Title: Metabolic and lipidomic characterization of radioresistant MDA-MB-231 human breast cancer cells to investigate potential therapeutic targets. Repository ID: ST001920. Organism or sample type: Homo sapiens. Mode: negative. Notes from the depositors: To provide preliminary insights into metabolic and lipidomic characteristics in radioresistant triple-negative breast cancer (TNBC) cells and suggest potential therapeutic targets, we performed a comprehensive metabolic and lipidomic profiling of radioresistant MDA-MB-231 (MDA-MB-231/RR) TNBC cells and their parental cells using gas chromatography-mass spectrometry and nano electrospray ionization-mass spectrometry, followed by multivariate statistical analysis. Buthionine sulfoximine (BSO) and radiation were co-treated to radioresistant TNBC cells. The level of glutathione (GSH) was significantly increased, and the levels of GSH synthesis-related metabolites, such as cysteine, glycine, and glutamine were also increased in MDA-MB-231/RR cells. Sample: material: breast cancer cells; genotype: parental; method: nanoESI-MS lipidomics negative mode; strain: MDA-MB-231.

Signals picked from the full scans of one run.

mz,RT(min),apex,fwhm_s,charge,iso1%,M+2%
550.4,1.61,2.9e3,1,-,-,-
600.0,1.61,2.8e3,5,-,-,-
538.6,1.61,4.6e3,1,-,-,-
911.6,1.61,2.8e3,2,-,-,-
593.0,1.61,2.8e3,6,-,-,-
759.3,1.62,6.1e3,6,-,-,-
615.9,1.62,5.8e3,6,-,-,-
835.8,1.62,4.6e3,2,-,-,-
597.1,1.62,3.6e3,11,-,-,-
614.0,1.62,3.4e3,8,-,-,-
591.5,1.62,2.6e3,1,-,-,-
633.3,1.62,2.5e3,2,-,-,-
861.2,1.62,2.4e3,1,-,-,-
1060.4,1.62,2.4e3,7,-,-,-
582.6,1.62,6.4e3,4,-,-,-
748.5,1.62,4.8e3,5,-,-,-
613.0,1.62,4.2e3,6,-,-,-
558.4,1.62,3.8e3,1,-,-,-
593.1,1.62,3.4e3,10,-,-,-
634.1,1.62,3.0e3,4,-,-,-
776.7,1.62,3.0e3,3,1,68,-
1086.1,1.62,2.9e3,2,-,-,-
511.0,1.62,6.3e3,4,1,46,-
568.2,1.62,6.2e3,3,1,46,-
567.1,1.62,5.0e3,17,-,-,-
774.4,1.62,4.4e3,2,-,-,-
632.5,1.62,3.7e3,20,-,-,-
883.6,1.62,3.4e3,3,1,59,-
1065.7,1.62,3.2e3,9,-,-,-
804.5,1.62,3.0e3,7,-,-,-
590.6,1.62,3.0e3,5,-,-,-
846.5,1.62,2.8e3,5,-,-,-
596.2,1.62,6.0e3,8,-,-,-
583.7,1.62,6.0e3,8,-,-,-
835.6,1.62,5.8e3,7,1,80,-
886.7,1.62,5.4e3,1,-,-,-
805.6,1.62,4.3e3,1,-,-,-
863.3,1.62,3.6e3,3,-,-,-
580.7,1.62,3.3e3,8,-,-,-
832.1,1.62,3.2e3,11,-,-,-
746.6,1.62,3.1e3,1,-,-,-
766.6,1.62,2.6e3,3,-,-,-
558.5,1.62,6.1e3,3,-,-,-
560.2,1.62,5.9e3,15,-,-,-
611.3,1.62,5.6e3,3,-,-,-
718.7,1.62,5.0e3,3,1,55,-
809.5,1.62,3.9e3,3,-,-,-
889.6,1.62,3.6e3,7,-,-,-
833.6,1.62,3.2e3,12,-,-,-
844.5,1.62,3.2e3,9,-,-,-
1069.1,1.62,2.5e3,3,-,-,-
510.6,1.63,4.3e3,3,-,-,-
809.7,1.63,4.0e3,6,-,-,-
1066.3,1.63,3.2e3,7,1,95,-
555.0,1.63,2.4e3,2,-,-,-
1036.6,1.63,2.4e3,3,-,-,-
539.2,1.63,6.6e3,8,-,-,-
1062.5,1.63,3.0e3,2,-,-,-
1087.6,1.63,2.8e3,3,-,-,-
1014.4,1.63,2.4e3,4,-,-,-
863.6,1.63,5.9e3,4,-,-,-
806.5,1.63,4.2e3,9,-,-,-
761.9,1.63,4.1e3,2,1,68,-
533.3,1.63,4.0e3,10,-,-,-
833.8,1.63,3.4e3,6,-,-,-
844.3,1.63,3.1e3,2,1,49,-
600.2,1.63,2.6e3,2,-,-,-
608.6,1.63,6.7e3,5,-,-,-
589.1,1.63,4.7e3,9,-,-,-
818.6,1.63,4.4e3,2,-,-,-
567.4,1.63,4.3e3,3,-,-,-
591.8,1.63,3.5e3,3,-,-,-
580.2,1.63,3.4e3,3,-,-,-
835.0,1.63,3.2e3,3,-,-,-
575.9,1.63,3.0e3,5,-,-,-
509.3,1.63,5.8e3,1,-,-,-
559.8,1.63,5.7e3,12,-,-,-
559.5,1.63,5.1e3,3,-,-,-
774.5,1.63,3.1e3,5,-,-,-
1039.3,1.63,3.0e3,5,-,-,-
533.0,1.63,2.6e3,2,-,-,-
761.6,1.64,5.9e3,3,1,47,-
615.0,1.64,3.6e3,7,-,-,-
805.1,1.64,2.7e3,6,-,-,-
548.2,1.64,2.5e3,6,-,-,-
616.0,1.64,5.3e3,8,-,-,-
834.5,1.64,4.1e3,8,-,-,-
776.5,1.64,3.6e3,7,-,-,-
1041.6,1.64,3.4e3,8,-,-,-
1069.2,1.64,3.1e3,3,-,-,-
598.2,1.64,3.0e3,5,-,-,-
626.2,1.64,2.6e3,5,-,-,-
1015.5,1.64,2.5e3,4,-,-,-
592.5,1.64,3.2e3,1,-,-,-
552.1,1.64,3.1e3,5,-,-,-
1068.0,1.64,2.5e3,3,-,-,-
888.6,1.64,4.0e3,5,-,-,-
567.7,1.64,3.9e3,6,-,-,-
607.5,1.64,3.8e3,4,-,-,-
722.6,1.64,3.8e3,4,-,-,-
